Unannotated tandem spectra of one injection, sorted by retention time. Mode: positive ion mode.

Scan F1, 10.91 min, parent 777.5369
      mass  abundance
   777.536        100
   775.551          6
   774.570          3
   774.501          3
   396.259          2
   395.256          4
   355.066          2
   237.110          2
   183.061          2
    83.085          2

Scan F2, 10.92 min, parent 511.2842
      mass  abundance
   509.354          5
   509.258         14
   508.339          7
   494.496         10
   476.478          5
   267.120          7
   252.274          6
   209.078         14
   201.088          8
   193.081          8
   163.071          9
   142.937        100

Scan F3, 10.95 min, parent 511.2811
      mass  abundance
   509.416          6
   509.262         18
   494.496         16
   349.155          6
   270.280          8
   265.104          6
   252.262          6
   251.125         12
   237.110          8
   235.090          6
   211.089          6
   205.083          9
   201.089         28
   181.083         15
   144.937          6
   142.937        100
   137.061          8
   123.041          7
   111.002          6

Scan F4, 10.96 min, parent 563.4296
      mass  abundance
   563.430        100
   561.392         14
   560.519          2
   560.394          3
   505.277          2
   475.368          2
   310.309          7
   310.243          4
   309.338          2
   307.187          2
   299.306          3
   282.280          7
   281.290          2
   264.264          4
   233.117          2
   211.095          2
   209.076          5
   153.053          2
   147.113          4
   123.113          2

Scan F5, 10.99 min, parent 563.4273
      mass  abundance
   563.428        100
   561.404         24
   561.344          2
   560.522          6
   560.440          3
   560.374          4
   310.312         13
   310.237          5
   305.213          4
   282.282         13
   281.292          5
   279.154          4
   277.180          3
   264.273          4
   261.182          2
   237.112          2
   223.131          4
   223.092          4
   217.101          2
   209.117          2
   181.052          2

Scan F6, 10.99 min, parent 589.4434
      mass  abundance
   589.441        100
   587.550         11
   587.472          7
   587.412          6
   351.174          2
   313.169          3
   310.312          3
   299.116          4
   255.125          3
   209.123          3
   197.074          3
   179.064          3
   173.077          3
   142.939          4
   137.055          3
   123.039          5
   117.957          2
    99.080          3

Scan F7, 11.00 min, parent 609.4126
      mass  abundance
   609.413        100
   607.513          3
   607.465          6
   607.352          2
   606.706          2
   606.516          4
   606.474          2
   329.217          2
   255.121          2
   251.133          2
   249.101          2
   237.106          3
   235.126          2
   217.104          2
   197.078          4
   193.083          3
   184.888          2
   169.086          2
   164.920          3
   142.938          3
   137.055          2
   123.039          2
   117.091          2
   115.963          2

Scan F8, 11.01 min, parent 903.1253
      mass  abundance
   903.126        100
   901.620          3
   899.616          2
   215.144          2
   123.042          2

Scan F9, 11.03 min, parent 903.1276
      mass  abundance
   903.127        100
   900.634          1
   737.505          1
   609.306          1
   211.098          1
   186.125          1

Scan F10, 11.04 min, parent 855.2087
      mass  abundance
   855.209        100
   853.591          3
   851.527          2
   447.114          6
   446.127          2
   445.121          7
   431.091          5
   430.086          6
   429.091          6
   372.102          6
   371.096          5
   361.024          7
   360.031          4
   359.070          3
   359.031         14
   358.061          4
   357.068         25
   356.068         17
   355.068         23
   342.015          5
   341.021          4
   311.149          3
   301.063          6
   300.063          6
   299.063         12
   286.007          3
   285.008          4
   281.050          4
   267.002          3
   224.067          4
   223.062          7
   167.054          2
   147.066          3

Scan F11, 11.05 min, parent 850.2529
      mass  abundance
   504.101          3
   503.118          5
   446.122          8
   445.120         11
   431.085          5
   430.089          9
   429.089         19
   415.040          9
   411.194          3
   373.092          6
   372.104         12
   371.101         38
   361.023          7
   360.027          5
   359.030         38
   358.068          5
   357.068         17
   356.072         25
   355.070        100
   342.016          5
   341.017         10
   300.061          6
   299.061         27
   297.084          4
   285.007         11
   282.049          4
   281.047         17
   266.998          9
   239.092          6
   225.042          7
   224.063          4
   223.065         20
   207.030          4
   167.055          3
   149.043          5
    73.047          6

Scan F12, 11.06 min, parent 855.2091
      mass  abundance
   855.207        100
   853.603          3
   447.124          3
   431.086          5
   430.086          3
   429.090          7
   374.084          3
   373.097          4
   372.102          6
   371.105          4
   365.162          3
   361.028          9
   360.026          6
   359.027         10
   358.069          4
   357.067         15
   356.072         25
   355.072         18
   301.059          4
   300.060          7
   299.058          5
   298.078          2
   287.006          3
   286.013          3
   285.005         12
   284.044          3
   283.047          3
   281.050          5
   268.001          4
   225.056          3
   223.062          7
    73.048          3

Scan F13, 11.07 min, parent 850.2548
      mass  abundance
   847.575          8
   846.586          7
   445.118         12
   431.084          9
   430.082         14
   429.090         33
   373.096         16
   372.102          8
   371.104         38
   360.027          8
   359.027         25
   357.072         14
   356.072         27
   355.070        100
   341.021          9
   300.066          9
   299.066         22
   297.085          7
   295.107          6
   285.012         19
   281.049         19
   266.999          9
   225.042         10
   224.060          6
   223.064         20

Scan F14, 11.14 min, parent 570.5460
      mass  abundance
   570.548          8
   568.470          5
   554.544          6
   553.539         40
   552.537        100
   535.534         10
   534.527         26
   517.515          3
   516.505          4
   326.303          4
   323.145          3
   310.274          4
   307.152          4
   302.304          8
   285.299         16
   284.295         54
   280.303          3
   269.269          4
   268.262         14
   267.288          9
   266.283         32
   254.280          5
   240.268          4
   198.146          4
   194.085          4
   181.082          4
   173.074          3
   164.919         10
   142.938          4
   123.039          6
    95.085          8
    81.073          3

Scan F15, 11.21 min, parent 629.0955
      mass  abundance
   629.094        100
   627.461          6
   318.174         16
   317.172         77
   315.159          4
   295.148          3
   190.899          3

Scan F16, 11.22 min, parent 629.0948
      mass  abundance
   629.095        100
   627.488          4
   627.300          2
   345.197          2
   323.148          2
   319.183          2
   318.176          7
   317.173         50
   193.085          2
   174.070          2
   123.037          2

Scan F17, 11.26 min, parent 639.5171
      mass  abundance
   639.516        100
   637.521          5
   637.485          5
   637.346          7
   469.199          4
   357.279          9
   353.268          4
   337.156          5
   335.176          4
   329.156          5
   311.179          4
   295.157          4
   283.264          6
   281.139          5
   251.127          4
   211.097          5
   197.077          6
   193.086          5
   179.066          5
   164.919          5
   135.114          4
   123.080          4
   123.041          5

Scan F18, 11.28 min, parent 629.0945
      mass  abundance
   629.094        100
   627.522          1
   627.454          1
   627.407          2
   627.339          1
   626.489          1
   626.399          1
   621.412          1
   563.366          1
   447.297          1
   409.272          1
   351.225          1
   347.216          1
   318.175          1
   317.172          7
   291.119          1
   255.120          1
   238.111          1
   237.107          1
   211.093          1
   197.076          1
   181.082          1
   107.966          1

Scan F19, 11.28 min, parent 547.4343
      mass  abundance
   547.433         24
   545.395          9
   264.165         14
   263.161        100
   197.078          4

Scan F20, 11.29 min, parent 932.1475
      mass  abundance
   932.148        100
   213.114          2

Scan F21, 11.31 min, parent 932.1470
      mass  abundance
   932.147        100
   930.616          2
   853.580          1
   137.055          1

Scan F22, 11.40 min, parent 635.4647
      mass  abundance
   635.466        100
   633.458         31
   633.318          7
   633.144          5
   632.477          4
   517.389          4
   447.278          4
   357.276          6
   311.295          4
   295.151          4
   243.212          4
   237.109          4
   225.109         19
   221.115          4
   183.060          4
   181.085          4
   123.040          8

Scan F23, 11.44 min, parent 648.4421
      mass  abundance
   648.442        100
   646.484          3
   645.511          6
   645.473          6
   628.766          2
   447.293          2
   363.206          2
   305.172          2
   293.137          2
   267.123          2
   223.093          2
   184.887          1
   181.084          2
   123.041          3

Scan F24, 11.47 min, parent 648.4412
      mass  abundance
   648.442        100
   646.508          3
   646.490          3
   645.479          4
   645.347          1
   591.496          1
   505.346          1
   489.312          1
   447.292          1
   393.200          1
   389.250          1
   361.235          1
   337.163          1
   335.181          1
   329.156          1
   322.204          1
   307.111          1
   281.140          1
   279.119          1
   255.119          1
   251.123          2
   223.092          1
   197.078          1
   195.096          1
   181.084          1
   163.077          1
   151.112          1
   137.057          1
   123.041          2
   121.061          1
    99.043          1

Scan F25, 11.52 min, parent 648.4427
      mass  abundance
   648.442        100
   646.477          1
   645.470          1
   621.417          1
   447.291          1
   389.250          1
   197.081          1
   195.100          1
   164.918          1

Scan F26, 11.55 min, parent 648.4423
      mass  abundance
   648.442        100
   646.493          1
   645.544          1
   645.470          2
   505.332          1
   496.335          1
   447.291          1
   197.077          1
   123.040          1

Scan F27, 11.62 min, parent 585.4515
      mass  abundance
   585.449        100
   583.379          6
   583.270         10
   582.449          6
   529.411          7
   311.147          6
   283.123          6
   267.121          6
   253.105          7
   235.128          6
   211.094          8
   197.075          9
   195.096          5
   181.078          7
   173.077          6
   164.920          8
   137.053          7
   123.041         11

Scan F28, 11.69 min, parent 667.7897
      mass  abundance
   667.789        100
   665.581          4
   665.483          4
   665.401          2
   664.465          2
   648.108          3
   349.203          2
   311.297          5
   311.151          3
   309.130          3
   307.162          2
   291.193          2
   271.136          2
   267.120          2
   237.112          2
   223.093          4
   194.087          2
   181.081          3
   137.055          3
   125.020          2
   123.039          5
   107.966          3

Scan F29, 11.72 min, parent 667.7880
      mass  abundance
   667.789        100
   665.568          2
   665.440          2
   665.341          1
   648.444          2
   467.307          1
   381.183          1
   353.153          1
   335.185          1
   311.297          2
   279.118          1
   255.119          1
   251.128          1
   249.111          2
   237.106          3
   223.093          1
   216.919          1
   158.963          1
   123.039          1

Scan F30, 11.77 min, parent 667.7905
      mass  abundance
   667.789        100
   665.585          1
   665.535          1
   665.438          1
   665.346          1
   648.119          1
   621.419          1
   505.339          1
   363.175          1
   353.269          1
   343.221          1
   311.297          1
   311.147          1
   283.113          1
   277.174          1
   237.109          1
   223.097          1
   164.916          1
   163.073          1
   123.041          1

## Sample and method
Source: Homo sapiens
Acquired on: maXis
Study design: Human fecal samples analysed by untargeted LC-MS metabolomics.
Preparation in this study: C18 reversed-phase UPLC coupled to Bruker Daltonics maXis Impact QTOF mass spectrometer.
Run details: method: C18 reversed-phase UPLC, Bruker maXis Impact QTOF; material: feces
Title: ONR - Human- QTOF
